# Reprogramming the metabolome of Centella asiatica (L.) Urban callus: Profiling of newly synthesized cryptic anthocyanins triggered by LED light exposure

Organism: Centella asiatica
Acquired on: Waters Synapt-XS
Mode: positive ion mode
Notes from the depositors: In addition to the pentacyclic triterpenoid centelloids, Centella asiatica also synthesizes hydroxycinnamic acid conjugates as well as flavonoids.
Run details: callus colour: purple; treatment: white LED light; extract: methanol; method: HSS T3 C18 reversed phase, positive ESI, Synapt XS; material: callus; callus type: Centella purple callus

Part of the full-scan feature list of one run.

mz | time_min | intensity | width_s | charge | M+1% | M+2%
354.318 | 7.58 | 2.1e2 | 6 | - | - | -
195.132 | 7.59 | 3.5e2 | 2 | - | - | -
389.135 | 7.60 | 2.9e2 | 3 | - | - | -
384.184 | 7.60 | 3.8e2 | 2 | - | - | -
389.146 | 7.60 | 1.9e2 | 3 | - | - | -
431.251 | 7.60 | 4.4e2 | 3 | - | - | -
301.148 | 7.60 | 2.7e2 | 2 | - | - | -
214.108 | 7.60 | 2.1e2 | 3 | - | - | -
279.163 | 7.61 | 5.0e2 | 3 | - | - | -
224.148 | 7.61 | 3.2e2 | 4 | - | - | -
287.145 | 7.61 | 1.8e2 | 5 | - | - | -
158.110 | 7.61 | 3.2e2 | 3 | - | - | -
214.104 | 7.61 | 2.4e2 | 2 | - | - | -
387.160 | 7.61 | 1.8e2 | 3 | - | - | -
183.109 | 7.63 | 3.9e2 | 2 | - | - | -
338.176 | 7.63 | 2.0e2 | 4 | - | - | -
200.005 | 7.64 | 3.4e2 | 3 | - | - | -
354.311 | 7.64 | 2.0e2 | 4 | - | - | -
280.117 | 7.64 | 2.9e2 | 3 | - | - | -
439.124 | 7.64 | 1.8e2 | 1 | - | - | -
389.170 | 7.64 | 4.0e2 | 3 | - | - | -
187.142 | 7.64 | 2.5e2 | 25 | - | - | -
409.113 | 7.65 | 1.8e2 | 2 | - | - | -
247.187 | 7.65 | 2.8e2 | 7 | - | - | -
376.188 | 7.65 | 2.2e2 | 2 | - | - | -
191.010 | 7.66 | 2.7e2 | 5 | - | - | -
224.147 | 7.66 | 3.7e2 | 9 | - | - | -
378.249 | 7.67 | 2.8e2 | 2 | - | - | -
195.082 | 7.67 | 2.4e2 | 1 | - | - | -
343.129 | 7.67 | 2.2e2 | 3 | - | - | -
241.175 | 7.67 | 3.6e2 | 1 | - | - | -
194.135 | 7.67 | 2.0e2 | 9 | - | - | -
358.194 | 7.68 | 2.2e2 | 3 | - | - | -
330.193 | 7.68 | 2.4e2 | 2 | - | - | -
354.316 | 7.68 | 1.9e2 | 2 | - | - | -
195.083 | 7.68 | 3.5e2 | 2 | - | - | -
247.187 | 7.68 | 2.8e2 | 7 | - | - | -
388.218 | 7.69 | 4.1e2 | 3 | 1 | 33 | -
387.159 | 7.69 | 2.9e2 | 2 | - | - | -
217.173 | 7.69 | 2.8e2 | 2 | - | - | -
211.162 | 7.69 | 4.2e2 | 3 | - | - | -
200.004 | 7.70 | 3.0e2 | 2 | - | - | -
382.207 | 7.70 | 2.1e2 | 2 | - | - | -
280.113 | 7.70 | 2.0e2 | 3 | - | - | -
389.131 | 7.70 | 1.8e2 | 3 | - | - | -
382.200 | 7.70 | 2.2e2 | 3 | - | - | -
389.139 | 7.70 | 2.1e2 | 2 | - | - | -
387.208 | 7.71 | 5.1e2 | 2 | - | - | -
531.205 | 7.71 | 5.0e2 | 3 | - | - | -
338.172 | 7.71 | 2.3e2 | 7 | - | - | -
532.196 | 7.71 | 2.1e2 | 2 | - | - | -
391.235 | 7.71 | 2.1e2 | 2 | - | - | -
387.168 | 7.71 | 2.1e2 | 1 | - | - | -
317.148 | 7.72 | 4.3e2 | 2 | - | - | -
280.119 | 7.72 | 3.0e2 | 3 | - | - | -
261.147 | 7.72 | 2.6e2 | 2 | - | - | -
354.316 | 7.72 | 2.0e2 | 3 | - | - | -
238.175 | 7.73 | 3.4e2 | 2 | - | - | -
409.145 | 7.73 | 5.1e2 | 2 | - | - | -
532.201 | 7.73 | 2.6e2 | 2 | - | - | -
207.082 | 7.74 | 4.3e2 | 2 | - | - | -
404.192 | 7.74 | 4.2e2 | 2 | - | - | -
463.171 | 7.74 | 3.0e2 | 2 | - | - | -
418.173 | 7.74 | 2.9e2 | 3 | 1 | 43 | -
344.211 | 7.75 | 2.3e2 | 4 | - | - | -
158.976 | 7.75 | 2.7e2 | 2 | - | - | -
343.133 | 7.76 | 2.2e2 | 2 | - | - | -
326.171 | 7.76 | 2.5e2 | 1 | - | - | -
392.250 | 7.76 | 2.2e2 | 1 | - | - | -
199.197 | 7.77 | 1.8e2 | 4 | - | - | -
312.219 | 7.77 | 4.5e2 | 2 | - | - | -
431.191 | 7.77 | 3.4e2 | 3 | - | - | -
384.107 | 7.77 | 2.9e2 | 2 | - | - | -
311.103 | 7.77 | 2.0e2 | 3 | - | - | -
190.108 | 7.78 | 3.2e2 | 2 | - | - | -
385.216 | 7.78 | 2.1e2 | 1 | - | - | -
223.589 | 7.79 | 3.8e2 | 2 | - | - | -
391.185 | 7.79 | 5.0e2 | 3 | - | - | -
411.114 | 7.79 | 1.8e2 | 3 | - | - | -
289.070 | 7.79 | 1.8e2 | 2 | - | - | -
428.251 | 7.79 | 2.8e2 | 2 | - | - | -
420.108 | 7.79 | 2.2e2 | 3 | - | - | -
174.143 | 7.79 | 2.0e2 | 7 | - | - | -
516.258 | 7.80 | 2.8e2 | 2 | - | - | -
280.126 | 7.80 | 2.5e2 | 3 | - | - | -
299.124 | 7.80 | 2.4e2 | 3 | - | - | -
244.101 | 7.80 | 2.2e2 | 1 | - | - | -
313.153 | 7.80 | 2.5e2 | 3 | - | - | -
299.133 | 7.80 | 2.3e2 | 3 | - | - | -
441.273 | 7.81 | 5.4e2 | 15 | - | - | -
289.075 | 7.81 | 3.6e2 | 3 | - | - | -
247.189 | 7.81 | 3.2e2 | 14 | - | - | -
467.264 | 7.81 | 2.5e2 | 3 | - | - | -
428.247 | 7.81 | 2.2e2 | 3 | - | - | -
211.161 | 7.81 | 4.4e2 | 2 | - | - | -
313.163 | 7.82 | 2.2e2 | 1 | - | - | -
194.134 | 7.82 | 1.9e2 | 6 | - | - | -
399.123 | 7.82 | 3.4e2 | 4 | - | - | -
431.184 | 7.82 | 1.9e2 | 1 | - | - | -
176.089 | 7.83 | 2.4e2 | 4 | - | - | -
158.015 | 7.83 | 2.0e2 | 2 | - | - | -
377.141 | 7.83 | 5.1e2 | 5 | - | - | -
334.164 | 7.83 | 2.2e2 | 2 | - | - | -
279.182 | 7.84 | 2.0e2 | 5 | - | - | -
343.133 | 7.84 | 1.8e2 | 5 | - | - | -
330.142 | 7.85 | 1.8e2 | 2 | - | - | -
238.176 | 7.85 | 3.6e2 | 3 | - | - | -
389.131 | 7.85 | 3.5e2 | 2 | - | - | -
224.150 | 7.85 | 3.0e2 | 3 | - | - | -
516.254 | 7.85 | 2.9e2 | 1 | - | - | -
445.216 | 7.85 | 2.9e2 | 2 | - | - | -
445.193 | 7.85 | 2.7e2 | 2 | - | - | -
384.176 | 7.86 | 1.9e2 | 2 | - | - | -
158.973 | 7.86 | 3.1e2 | 9 | - | - | -
245.116 | 7.86 | 2.4e2 | 9 | - | - | -
439.211 | 7.87 | 2.0e2 | 2 | - | - | -
427.194 | 7.87 | 3.2e2 | 2 | 1 | 28 | -
445.207 | 7.87 | 3.0e2 | 3 | - | - | -
389.137 | 7.87 | 2.5e2 | 1 | - | - | -
171.164 | 7.88 | 3.6e2 | 8 | - | - | -
227.104 | 7.88 | 3.5e2 | 2 | - | - | -
247.185 | 7.88 | 2.2e2 | 2 | - | - | -
447.186 | 7.88 | 1.9e2 | 2 | - | - | -
225.145 | 7.89 | 3.8e2 | 3 | - | - | -
301.101 | 7.89 | 2.5e2 | 2 | - | - | -
389.175 | 7.89 | 2.3e2 | 1 | - | - | -
354.317 | 7.89 | 2.7e2 | 4 | - | - | -
441.141 | 7.89 | 1.9e2 | 2 | - | - | -
423.132 | 7.89 | 1.8e2 | 3 | - | - | -
279.181 | 7.90 | 1.8e2 | 6 | - | - | -
194.135 | 7.90 | 2.4e2 | 10 | - | - | -
445.172 | 7.91 | 4.2e2 | 3 | 1 | 26 | -
405.210 | 7.92 | 5.4e2 | 3 | - | - | -
398.143 | 7.92 | 2.6e2 | 3 | - | - | -
354.313 | 7.92 | 2.3e2 | 2 | - | - | -
405.203 | 7.92 | 4.2e2 | 2 | 1 | 21 | -
464.217 | 7.92 | 3.5e2 | 3 | 1 | 32 | -
191.010 | 7.92 | 2.8e2 | 17 | - | - | -
300.183 | 7.93 | 3.5e2 | 3 | - | - | -
224.151 | 7.93 | 3.0e2 | 3 | - | - | -
464.224 | 7.93 | 2.2e2 | 2 | - | - | -
328.216 | 7.93 | 1.9e2 | 5 | - | - | -
200.006 | 7.95 | 4.5e2 | 34 | - | - | -
431.187 | 7.95 | 3.9e2 | 3 | - | - | -
263.162 | 7.95 | 3.1e2 | 3 | - | - | -
441.265 | 7.95 | 2.4e2 | 3 | - | - | -
409.209 | 7.95 | 2.4e2 | 2 | - | - | -
277.145 | 7.95 | 2.2e2 | 2 | - | - | -
163.090 | 7.96 | 5.6e2 | 3 | - | - | -
405.166 | 7.96 | 3.2e2 | 3 | - | - | -
426.238 | 7.96 | 2.6e2 | 2 | - | - | -
158.109 | 7.96 | 2.2e2 | 1 | - | - | -
181.112 | 7.96 | 1.9e2 | 1 | - | - | -
650.309 | 7.97 | 2.9e2 | 2 | - | - | -
516.266 | 7.97 | 2.6e2 | 2 | - | - | -
370.196 | 7.97 | 2.4e2 | 2 | - | - | -
370.201 | 7.97 | 3.0e2 | 3 | - | - | -
158.975 | 7.97 | 2.2e2 | 6 | - | - | -
375.157 | 7.97 | 2.0e2 | 4 | - | - | -
349.180 | 7.98 | 4.2e2 | 2 | - | - | -
231.068 | 7.98 | 3.6e2 | 2 | - | - | -
516.258 | 7.98 | 3.0e2 | 3 | - | - | -
387.145 | 7.98 | 2.1e2 | 2 | - | - | -
368.195 | 7.98 | 5.8e2 | 3 | 1 | 27 | -
249.082 | 7.98 | 4.6e2 | 3 | - | - | -
231.071 | 7.98 | 3.6e2 | 3 | - | - | -
331.169 | 7.98 | 1.9e2 | 3 | - | - | -
305.179 | 7.99 | 2.2e2 | 3 | - | - | -
469.173 | 8.00 | 4.5e2 | 3 | - | - | -
229.116 | 8.00 | 2.9e2 | 1 | - | - | -
411.165 | 8.00 | 2.3e2 | 2 | - | - | -
348.134 | 8.00 | 2.1e2 | 3 | 1 | 25 | -
158.015 | 8.00 | 1.8e2 | 3 | - | - | -
390.176 | 8.00 | 4.3e2 | 3 | - | - | -
300.182 | 8.00 | 2.7e2 | 3 | - | - | -
354.317 | 8.00 | 2.6e2 | 4 | - | - | -
464.217 | 8.01 | 4.7e2 | 3 | 1 | 38 | -
440.158 | 8.01 | 3.4e2 | 2 | - | - | -
348.129 | 8.01 | 2.7e2 | 2 | 1 | 19 | -
244.116 | 8.01 | 2.0e2 | 2 | - | - | -
248.136 | 8.01 | 2.4e2 | 2 | - | - | -
445.207 | 8.01 | 2.0e2 | 3 | - | - | -
405.209 | 8.01 | 2.0e2 | 3 | - | - | -
425.241 | 8.02 | 3.3e2 | 2 | - | - | -
338.169 | 8.02 | 2.1e2 | 2 | - | - | -
247.189 | 8.03 | 2.2e2 | 4 | - | - | -
354.311 | 8.03 | 2.1e2 | 4 | - | - | -
199.196 | 8.03 | 1.8e2 | 4 | - | - | -
171.165 | 8.04 | 2.9e2 | 6 | - | - | -
486.192 | 8.04 | 2.8e2 | 2 | - | - | -
422.231 | 8.04 | 3.5e2 | 3 | - | - | -
422.249 | 8.04 | 2.8e2 | 2 | - | - | -
441.270 | 8.04 | 1.8e2 | 3 | - | - | -
365.170 | 8.05 | 5.3e2 | 2 | 1 | 27 | -
422.243 | 8.05 | 3.7e2 | 3 | - | - | -
365.164 | 8.06 | 5.4e2 | 3 | 1 | 28 | -
375.156 | 8.06 | 5.1e2 | 3 | - | - | -
245.117 | 8.06 | 2.5e2 | 11 | - | - | -
199.105 | 8.06 | 2.0e2 | 2 | - | - | -
195.132 | 8.06 | 3.6e2 | 3 | - | - | -
